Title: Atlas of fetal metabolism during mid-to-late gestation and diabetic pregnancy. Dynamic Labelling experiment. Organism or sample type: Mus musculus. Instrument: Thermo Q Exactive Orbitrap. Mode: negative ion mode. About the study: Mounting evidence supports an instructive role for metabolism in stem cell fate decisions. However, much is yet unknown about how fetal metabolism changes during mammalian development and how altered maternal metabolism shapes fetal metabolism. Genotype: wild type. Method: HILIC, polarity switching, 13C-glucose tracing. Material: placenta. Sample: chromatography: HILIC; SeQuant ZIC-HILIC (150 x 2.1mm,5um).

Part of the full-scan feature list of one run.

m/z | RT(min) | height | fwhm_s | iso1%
312.902 | 10.15 | 1.2e4 | 20 | -
281.004 | 10.20 | 1.1e5 | 14 | -
312.008 | 10.20 | 6.7e4 | 17 | -
206.949 | 10.20 | 1.9e4 | 37 | -
156.954 | 10.20 | 1.7e4 | 37 | -
171.959 | 10.20 | 1.5e4 | 34 | -
166.060 | 10.20 | 1.3e4 | 14 | -
260.928 | 10.20 | 1.3e4 | 21 | -
377.982 | 10.20 | 1.3e4 | 14 | -
214.938 | 10.20 | 1.3e4 | 34 | -
184.967 | 10.20 | 1.2e4 | 28 | -
272.018 | 10.20 | 1.2e4 | 20 | -
206.046 | 10.26 | 7.2e4 | 44 | -
262.953 | 10.26 | 5.4e4 | 14 | -
340.929 | 10.26 | 4.9e4 | 14 | -
105.935 | 10.26 | 2.1e4 | 127 | -
275.935 | 10.26 | 1.1e4 | 21 | -
198.953 | 10.32 | 1.9e5 | 27 | -
138.986 | 10.32 | 1.6e5 | 14 | -
209.975 | 10.32 | 1.4e5 | 14 | -
289.948 | 10.32 | 1.3e5 | 14 | -
236.022 | 10.32 | 1.2e5 | 14 | -
205.034 | 10.32 | 1.2e5 | 14 | -
348.915 | 10.32 | 9.1e4 | 14 | -
192.961 | 10.32 | 8.8e4 | 14 | -
665.067 | 10.32 | 7.3e4 | 17 | -
290.946 | 10.32 | 7.2e4 | 10 | -
228.920 | 10.32 | 4.6e4 | 14 | -
197.957 | 10.32 | 4.4e4 | 24 | -
989.318 | 10.32 | 3.9e4 | 20 | 43
332.030 | 10.32 | 2.4e4 | 14 | -
199.953 | 10.32 | 2.0e4 | 267 | -
279.906 | 10.32 | 1.6e4 | 24 | -
219.939 | 10.32 | 1.2e4 | 28 | -
351.056 | 10.38 | 1.0e5 | 17 | -
238.900 | 10.38 | 4.1e4 | 24 | -
236.910 | 10.38 | 3.0e4 | 71 | -
216.980 | 10.38 | 2.1e4 | 14 | -
114.934 | 10.38 | 1.6e4 | 31 | -
138.969 | 10.44 | 2.2e5 | 14 | -
226.941 | 10.44 | 2.2e5 | 17 | -
353.003 | 10.44 | 2.1e5 | 14 | -
308.047 | 10.44 | 1.6e5 | 17 | -
322.929 | 10.44 | 1.5e5 | 10 | -
158.933 | 10.44 | 1.3e5 | 17 | -
148.963 | 10.44 | 1.2e5 | 14 | -
156.935 | 10.44 | 1.2e5 | 14 | -
216.918 | 10.44 | 8.0e4 | 17 | -
258.991 | 10.44 | 7.2e4 | 17 | -
232.882 | 10.44 | 6.6e4 | 10 | -
134.915 | 10.44 | 5.7e4 | 17 | -
260.873 | 10.44 | 5.6e4 | 10 | -
298.023 | 10.44 | 4.9e4 | 35 | -
224.905 | 10.44 | 4.7e4 | 20 | -
286.003 | 10.44 | 4.0e4 | 17 | -
226.038 | 10.44 | 3.9e4 | 31 | -
546.074 | 10.44 | 3.7e4 | 14 | -
204.998 | 10.44 | 3.6e4 | 35 | -
120.936 | 10.44 | 3.0e4 | 14 | -
356.989 | 10.44 | 2.6e4 | 17 | -
122.031 | 10.44 | 1.2e4 | 104 | -
306.066 | 10.49 | 2.2e5 | 10 | -
753.075 | 10.49 | 1.9e5 | 17 | -
253.914 | 10.49 | 1.6e5 | 14 | -
330.891 | 10.49 | 1.6e5 | 14 | -
98.963 | 10.49 | 1.5e5 | 14 | -
254.911 | 10.49 | 1.4e5 | 14 | -
97.958 | 10.49 | 1.3e5 | 14 | -
218.943 | 10.49 | 1.2e5 | 14 | -
96.962 | 10.49 | 1.1e5 | 14 | -
356.386 | 10.49 | 1.1e5 | 14 | 45
348.902 | 10.49 | 1.0e5 | 17 | -
176.932 | 10.49 | 9.8e4 | 14 | -
175.936 | 10.49 | 8.7e4 | 14 | -
270.925 | 10.49 | 7.6e4 | 20 | -
254.903 | 10.49 | 7.3e4 | 14 | -
278.910 | 10.49 | 5.9e4 | 14 | -
96.961 | 10.49 | 5.7e4 | 14 | -
775.059 | 10.49 | 5.0e4 | 17 | -
156.926 | 10.49 | 4.8e4 | 14 | -
70.348 | 10.49 | 4.5e4 | 14 | -
374.898 | 10.49 | 3.4e4 | 14 | -
275.088 | 10.49 | 2.7e4 | 14 | -
178.883 | 10.49 | 2.5e4 | 14 | -
426.879 | 10.49 | 2.1e4 | 14 | -
125.096 | 10.49 | 1.7e4 | 71 | -
124.039 | 10.49 | 1.7e4 | 291 | -
108.020 | 10.49 | 1.6e4 | 339 | -
125.059 | 10.49 | 1.3e4 | 78 | -
169.122 | 10.49 | 1.3e4 | 104 | -
94.982 | 10.49 | 1.2e4 | 28 | -
402.994 | 10.55 | 1.9e5 | 17 | -
667.063 | 10.55 | 1.8e5 | 14 | 55
272.088 | 10.55 | 1.5e5 | 17 | -
304.060 | 10.55 | 1.2e5 | 14 | -
649.099 | 10.55 | 1.1e5 | 14 | 31
338.048 | 10.55 | 7.9e4 | 14 | -
822.231 | 10.55 | 6.9e4 | 14 | 45
297.082 | 10.55 | 6.0e4 | 14 | -
542.927 | 10.55 | 4.1e4 | 14 | -
815.078 | 10.55 | 1.9e4 | 14 | -
461.159 | 10.55 | 1.9e4 | 57 | -
116.982 | 10.55 | 1.5e4 | 34 | -
136.039 | 10.55 | 1.4e4 | 95 | -
677.089 | 10.61 | 1.3e5 | 14 | 24
671.081 | 10.61 | 5.7e4 | 17 | -
291.083 | 10.61 | 4.9e4 | 14 | -
113.034 | 10.61 | 4.7e4 | 17 | -
128.070 | 10.61 | 4.3e4 | 17 | -
288.958 | 10.61 | 3.3e4 | 17 | -
693.064 | 10.61 | 2.7e4 | 27 | -
844.213 | 10.61 | 2.7e4 | 14 | -
314.965 | 10.61 | 2.4e4 | 17 | -
366.936 | 10.61 | 2.4e4 | 14 | -
134.893 | 10.61 | 1.9e4 | 27 | -
208.097 | 10.61 | 1.3e4 | 64 | -
180.988 | 10.61 | 1.2e4 | 74 | -
234.913 | 10.66 | 2.1e5 | 14 | -
395.087 | 10.66 | 1.9e5 | 14 | -
252.923 | 10.66 | 1.1e5 | 10 | -
275.017 | 10.66 | 1.1e5 | 14 | -
526.924 | 10.66 | 8.9e4 | 21 | -
312.891 | 10.66 | 8.4e4 | 14 | -
194.946 | 10.66 | 2.2e4 | 27 | -
176.935 | 10.66 | 2.0e4 | 67 | -
236.902 | 10.66 | 1.5e4 | 23 | -
357.997 | 10.72 | 1.3e5 | 13 | -
463.998 | 10.72 | 1.1e5 | 13 | -
166.017 | 10.72 | 4.1e4 | 24 | -
216.927 | 10.72 | 3.0e4 | 87 | -
362.050 | 10.72 | 2.3e4 | 23 | -
166.060 | 10.72 | 1.7e4 | 60 | -
132.867 | 10.72 | 1.6e4 | 37 | -
625.184 | 10.78 | 3.8e4 | 14 | -
293.044 | 10.78 | 3.4e4 | 17 | -
198.917 | 10.78 | 2.0e4 | 50 | -
263.041 | 10.78 | 1.3e4 | 24 | -
206.967 | 10.78 | 1.3e4 | 23 | -
163.112 | 10.78 | 1.2e4 | 33 | -
352.020 | 10.78 | 1.1e4 | 33 | -
234.983 | 10.83 | 2.2e5 | 17 | -
147.029 | 10.83 | 1.8e5 | 27 | -
371.973 | 10.83 | 1.3e5 | 20 | -
130.997 | 10.83 | 9.8e4 | 20 | -
332.959 | 10.83 | 6.5e4 | 13 | -
217.015 | 10.83 | 6.2e4 | 17 | -
424.089 | 10.83 | 5.9e4 | 13 | -
310.978 | 10.83 | 5.8e4 | 13 | -
169.010 | 10.83 | 4.8e4 | 17 | -
662.120 | 10.83 | 4.8e4 | 13 | -
250.957 | 10.83 | 4.4e4 | 13 | -
274.975 | 10.83 | 4.2e4 | 10 | -
230.986 | 10.83 | 3.6e4 | 17 | -
250.986 | 10.83 | 2.6e4 | 17 | -
393.955 | 10.83 | 1.5e4 | 60 | -
261.067 | 10.83 | 1.5e4 | 267 | -
224.082 | 10.83 | 1.3e4 | 67 | -
166.956 | 10.83 | 1.2e4 | 103 | -
503.958 | 10.89 | 9.4e4 | 17 | -
191.007 | 10.89 | 6.7e4 | 27 | -
450.947 | 10.89 | 4.4e4 | 20 | -
189.040 | 10.89 | 3.9e4 | 20 | -
402.010 | 10.89 | 2.8e4 | 13 | -
103.039 | 10.89 | 2.4e4 | 87 | -
408.890 | 10.89 | 1.5e4 | 90 | -
228.069 | 10.89 | 1.3e4 | 40 | -
123.044 | 10.89 | 1.1e4 | 33 | -
648.032 | 10.94 | 1.7e5 | 14 | 18
301.531 | 10.94 | 1.6e5 | 14 | -
131.081 | 10.94 | 1.0e5 | 26 | -
610.088 | 10.94 | 9.5e4 | 14 | -
607.078 | 10.94 | 8.2e4 | 14 | -
106.040 | 10.94 | 6.3e4 | 33 | -
837.137 | 10.94 | 5.5e4 | 14 | -
773.195 | 10.94 | 4.5e4 | 24 | 35
642.024 | 10.94 | 4.4e4 | 14 | -
525.940 | 10.94 | 3.9e4 | 14 | -
125.899 | 10.94 | 2.3e4 | 54 | -
83.024 | 10.94 | 1.9e4 | 30 | -
177.091 | 10.94 | 1.2e4 | 325 | -
302.927 | 10.94 | 1.1e4 | 23 | -
175.024 | 11.00 | 1.8e5 | 13 | -
78.958 | 11.00 | 1.7e5 | 83 | -
205.034 | 11.00 | 1.2e5 | 17 | -
366.025 | 11.00 | 1.1e5 | 14 | -
157.013 | 11.00 | 9.1e4 | 13 | -
286.012 | 11.00 | 4.4e4 | 186 | -
166.974 | 11.00 | 2.3e4 | 30 | -
132.922 | 11.00 | 2.0e4 | 385 | -
198.935 | 11.00 | 1.8e4 | 67 | -
161.092 | 11.00 | 1.4e4 | 17 | -
246.056 | 11.00 | 1.1e4 | 33 | -
144.065 | 11.00 | 1.0e4 | 30 | -
360.970 | 11.06 | 1.7e5 | 20 | -
234.913 | 11.06 | 1.7e5 | 54 | -
264.951 | 11.06 | 7.2e4 | 47 | -
358.053 | 11.06 | 4.2e4 | 13 | -
345.008 | 11.06 | 4.1e4 | 16 | -
341.998 | 11.06 | 3.6e4 | 16 | -
260.892 | 11.06 | 2.9e4 | 43 | -
238.910 | 11.06 | 2.8e4 | 23 | -
398.954 | 11.06 | 2.7e4 | 16 | -
294.880 | 11.06 | 2.5e4 | 20 | -
286.933 | 11.06 | 2.4e4 | 57 | -
235.912 | 11.06 | 2.4e4 | 20 | -
330.901 | 11.06 | 2.0e4 | 47 | -
217.988 | 11.06 | 1.7e4 | 44 | -
376.943 | 11.06 | 1.4e4 | 13 | -
313.890 | 11.06 | 1.1e4 | 33 | -
162.959 | 11.11 | 9.6e4 | 37 | -
196.928 | 11.11 | 4.3e4 | 77 | -
158.943 | 11.11 | 3.0e4 | 103 | -
236.921 | 11.11 | 2.4e4 | 67 | -
360.887 | 11.11 | 1.9e4 | 67 | -
220.899 | 11.11 | 1.7e4 | 40 | -
167.943 | 11.16 | 1.7e4 | 126 | -
240.889 | 11.16 | 1.5e4 | 67 | -
264.908 | 11.16 | 1.5e4 | 64 | -
218.910 | 11.16 | 1.4e4 | 63 | -
138.986 | 11.16 | 1.0e4 | 13 | -
159.113 | 11.22 | 2.2e5 | 17 | -
258.920 | 11.22 | 1.9e5 | 227 | -
193.025 | 11.22 | 1.5e5 | 17 | -
326.060 | 11.22 | 8.0e4 | 13 | -
333.078 | 11.22 | 3.2e4 | 17 | -
297.916 | 11.22 | 2.2e4 | 230 | -
445.556 | 11.22 | 1.4e4 | 17 | -
71.012 | 11.22 | 1.1e4 | 87 | -
221.935 | 11.22 | 9.4e3 | 27 | -
154.997 | 11.27 | 8.7e4 | 17 | -
360.868 | 11.27 | 2.2e4 | 110 | -
368.998 | 11.27 | 2.1e4 | 17 | -
256.895 | 11.27 | 2.0e4 | 70 | -
305.044 | 11.27 | 1.7e4 | 23 | -
892.118 | 11.27 | 1.5e4 | 13 | -
382.850 | 11.27 | 1.1e4 | 33 | -
740.186 | 11.33 | 2.0e5 | 14 | 33
762.167 | 11.33 | 6.4e4 | 14 | -
224.915 | 11.33 | 5.4e4 | 73 | -
257.924 | 11.33 | 4.8e4 | 220 | -
116.982 | 11.33 | 3.1e4 | 23 | -
258.903 | 11.33 | 2.4e4 | 67 | -
294.903 | 11.33 | 2.3e4 | 54 | -
420.854 | 11.33 | 2.2e4 | 63 | -
275.935 | 11.33 | 2.1e4 | 206 | -
114.935 | 11.33 | 1.5e4 | 281 | -
214.938 | 11.33 | 1.4e4 | 64 | -
390.980 | 11.33 | 1.3e4 | 30 | -
158.081 | 11.33 | 9.0e3 | 17 | -
153.066 | 11.39 | 4.9e4 | 20 | -
554.085 | 11.39 | 3.3e4 | 13 | -
615.090 | 11.39 | 2.4e4 | 20 | -
334.895 | 11.39 | 1.5e4 | 40 | -
438.845 | 11.39 | 1.4e4 | 64 | -
491.990 | 11.39 | 1.3e4 | 47 | -
359.880 | 11.39 | 1.3e4 | 30 | -
238.869 | 11.44 | 6.0e4 | 17 | -
234.871 | 11.44 | 5.4e4 | 17 | -
242.872 | 11.44 | 3.7e4 | 17 | -
318.847 | 11.44 | 2.9e4 | 13 | -
166.060 | 11.44 | 2.0e4 | 70 | -
184.060 | 11.44 | 1.4e4 | 176 | -
351.859 | 11.44 | 1.3e4 | 34 | -
458.839 | 11.44 | 9.7e3 | 27 | -
386.032 | 11.50 | 2.1e5 | 13 | -
306.076 | 11.50 | 1.2e5 | 17 | -
464.096 | 11.50 | 1.2e5 | 13 | -
240.870 | 11.50 | 9.0e4 | 17 | -
237.870 | 11.50 | 5.8e4 | 17 | -
239.870 | 11.50 | 3.5e4 | 17 | -
236.869 | 11.50 | 3.0e4 | 17 | -
411.088 | 11.50 | 2.8e4 | 50 | -
311.168 | 11.50 | 2.5e4 | 288 | -
316.846 | 11.50 | 2.0e4 | 13 | -
295.966 | 11.50 | 1.7e4 | 47 | -
171.999 | 11.50 | 1.4e4 | 214 | -
417.974 | 11.50 | 1.2e4 | 33 | -
194.913 | 11.50 | 1.2e4 | 24 | -
436.856 | 11.50 | 1.1e4 | 30 | -
543.964 | 11.56 | 1.8e5 | 17 | -
336.897 | 11.56 | 1.5e5 | 173 | -
252.923 | 11.56 | 1.1e5 | 54 | -
565.946 | 11.56 | 8.8e4 | 17 | -
312.890 | 11.56 | 5.9e4 | 50 | -
442.016 | 11.56 | 5.0e4 | 20 | -
587.928 | 11.56 | 3.8e4 | 17 | -
484.878 | 11.56 | 3.5e4 | 34 | -
310.877 | 11.56 | 1.9e4 | 54 | -
196.894 | 11.56 | 1.7e4 | 37 | -
474.840 | 11.56 | 1.4e4 | 40 | -
357.883 | 11.56 | 1.2e4 | 57 | -
243.086 | 11.56 | 1.1e4 | 50 | -
204.033 | 11.61 | 9.4e4 | 20 | -
248.023 | 11.61 | 6.6e4 | 20 | -
343.062 | 11.61 | 5.5e4 | 129 | -
126.055 | 11.61 | 3.2e4 | 24 | -
307.994 | 11.61 | 3.2e4 | 70 | -
136.942 | 11.61 | 1.8e4 | 223 | -
305.215 | 11.61 | 1.7e4 | 284 | -
370.868 | 11.61 | 1.6e4 | 44 | -
170.045 | 11.61 | 1.4e4 | 20 | -
141.001 | 11.61 | 1.3e4 | 37 | -
254.906 | 11.61 | 1.3e4 | 40 | -
215.091 | 11.61 | 1.2e4 | 143 | -
194.914 | 11.61 | 1.1e4 | 43 | -
321.894 | 11.61 | 1.1e4 | 44 | -
220.886 | 11.61 | 1.0e4 | 40 | -
85.028 | 11.67 | 1.9e5 | 17 | -
146.045 | 11.67 | 1.4e5 | 17 | -
218.030 | 11.67 | 7.1e4 | 13 | -
174.040 | 11.67 | 6.6e4 | 13 | -
265.147 | 11.67 | 5.6e4 | 227 | -
335.901 | 11.67 | 4.2e4 | 77 | -
396.864 | 11.67 | 4.0e4 | 57 | -
136.990 | 11.67 | 3.0e4 | 200 | -
376.860 | 11.67 | 2.1e4 | 63 | -
467.139 | 11.67 | 2.0e4 | 136 | -
277.924 | 11.67 | 1.6e4 | 67 | -
133.990 | 11.67 | 1.6e4 | 220 | -
347.987 | 11.67 | 1.5e4 | 60 | -
408.900 | 11.67 | 1.5e4 | 30 | -
270.887 | 11.67 | 1.5e4 | 34 | -
414.875 | 11.67 | 1.4e4 | 47 | -
338.895 | 11.67 | 1.4e4 | 64 | -
380.904 | 11.67 | 1.4e4 | 77 | -
209.029 | 11.67 | 1.4e4 | 47 | -
100.039 | 11.67 | 1.3e4 | 24 | -
601.007 | 11.72 | 8.6e4 | 17 | -
189.076 | 11.72 | 2.1e4 | 156 | -
172.991 | 11.72 | 1.6e4 | 247 | -
345.127 | 11.78 | 1.0e5 | 17 | -
246.991 | 11.78 | 5.4e4 | 20 | -
244.166 | 11.78 | 4.5e4 | 13 | -
367.109 | 11.78 | 3.2e4 | 20 | -
145.013 | 11.78 | 1.8e4 | 60 | -
461.159 | 11.78 | 1.7e4 | 203 | -
277.931 | 11.78 | 1.4e4 | 196 | -
485.197 | 11.83 | 1.5e5 | 17 | 19
294.178 | 11.83 | 4.0e4 | 251 | -
392.031 | 11.83 | 1.6e4 | 203 | -
149.059 | 11.83 | 1.1e4 | 264 | -
116.078 | 11.83 | 1.1e4 | 27 | -
497.064 | 11.89 | 2.1e5 | 13 | -
356.185 | 11.89 | 1.1e5 | 27 | 14
287.038 | 11.89 | 6.2e4 | 23 | -
251.062 | 11.89 | 5.7e4 | 17 | -
143.081 | 11.89 | 5.2e4 | 20 | -
419.149 | 11.89 | 4.5e4 | 13 | -
300.055 | 11.89 | 4.1e4 | 20 | -
269.072 | 11.89 | 4.1e4 | 20 | -
433.143 | 11.89 | 4.0e4 | 13 | -
307.028 | 11.89 | 3.9e4 | 20 | -
448.989 | 11.89 | 3.3e4 | 20 | -
507.179 | 11.89 | 2.9e4 | 13 | -
397.039 | 11.89 | 2.8e4 | 17 | -
154.061 | 11.89 | 2.6e4 | 96 | -
267.036 | 11.89 | 2.5e4 | 20 | -
343.033 | 11.89 | 2.2e4 | 17 | -
225.082 | 11.89 | 2.2e4 | 13 | -
187.060 | 11.89 | 1.8e4 | 251 | -
296.007 | 11.89 | 1.7e4 | 133 | -
345.059 | 11.89 | 1.7e4 | 17 | -
386.181 | 11.89 | 1.7e4 | 203 | -
504.984 | 11.89 | 1.7e4 | 17 | -
127.039 | 11.89 | 1.6e4 | 244 | -
303.012 | 11.89 | 1.5e4 | 17 | -
363.027 | 11.89 | 1.5e4 | 13 | -
227.092 | 11.89 | 1.4e4 | 183 | -
164.034 | 11.89 | 1.3e4 | 186 | -
281.030 | 11.89 | 1.3e4 | 13 | -
119.034 | 11.89 | 1.0e4 | 60 | -
131.070 | 11.89 | 9.8e3 | 23 | -
265.056 | 11.94 | 2.1e5 | 17 | -
291.054 | 11.94 | 1.1e5 | 20 | -
334.141 | 11.94 | 7.8e4 | 20 | -
203.056 | 11.94 | 7.3e4 | 26 | -
115.919 | 11.94 | 7.2e4 | 37 | -
353.177 | 11.94 | 6.3e4 | 17 | -
357.026 | 11.94 | 6.3e4 | 27 | -
374.133 | 11.94 | 4.9e4 | 20 | -
145.091 | 11.94 | 4.7e4 | 13 | -
181.058 | 11.94 | 4.6e4 | 20 | -
146.094 | 11.94 | 4.6e4 | 20 | -
457.019 | 11.94 | 4.1e4 | 20 | -
223.087 | 11.94 | 3.7e4 | 20 | -
459.141 | 11.94 | 3.6e4 | 13 | -
337.185 | 11.94 | 3.5e4 | 30 | -
427.007 | 11.94 | 3.5e4 | 20 | -
327.031 | 11.94 | 3.3e4 | 27 | -
440.105 | 11.94 | 3.1e4 | 23 | -
379.042 | 11.94 | 2.9e4 | 17 | -
373.000 | 11.94 | 2.8e4 | 23 | -
141.066 | 11.94 | 2.7e4 | 20 | -
170.081 | 11.94 | 2.5e4 | 237 | -
199.069 | 11.94 | 2.2e4 | 20 | -
379.029 | 11.94 | 2.2e4 | 17 | -
381.202 | 11.94 | 2.1e4 | 291 | -
365.015 | 11.94 | 2.1e4 | 20 | -
301.065 | 11.94 | 2.1e4 | 13 | -
408.997 | 11.94 | 2.1e4 | 13 | -
